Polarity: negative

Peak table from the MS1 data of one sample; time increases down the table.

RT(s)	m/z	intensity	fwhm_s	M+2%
156	577.958	7.0e0	4	-
156	504.971	1.4e1	4	-
156	118.995	8.1e0	8	-
157	435.026	1.4e1	4	-
158	146.940	1.0e1	4	-
159	115.925	6.1e0	4	-
160	358.033	2.3e1	4	-
160	101.025	1.8e1	4	-
160	175.061	5.1e0	4	-
161	153.020	1.6e1	3	-
161	116.935	1.4e1	5	-
161	133.053	1.4e1	3	-
161	120.012	7.1e0	3	-
161	646.210	3.1e1	3	-
161	178.842	6.1e0	5	-
161	579.022	5.1e0	4	-
162	466.057	5.1e1	2	-
162	173.877	8.1e0	7	-
162	160.897	6.1e0	5	-
162	271.022	2.0e1	3	-
163	373.046	3.7e1	7	-
163	178.985	9.1e0	4	-
164	727.187	3.1e1	4	-
164	152.902	1.2e1	7	-
164	338.092	2.2e1	3	-
164	117.934	7.1e0	10	-
164	494.002	4.1e0	4	-
165	380.156	2.3e1	3	-
165	374.050	5.3e1	3	-
165	418.014	3.3e1	3	-
165	296.006	2.4e1	4	-
165	103.924	1.1e1	4	-
165	500.146	5.1e0	5	-
166	279.959	6.0e1	4	-
166	137.012	4.7e1	26	-
166	432.105	1.1e1	5	-
166	162.895	7.1e0	12	-
166	236.978	2.7e1	3	-
166	208.979	8.2e0	4	-
166	439.138	5.1e0	4	-
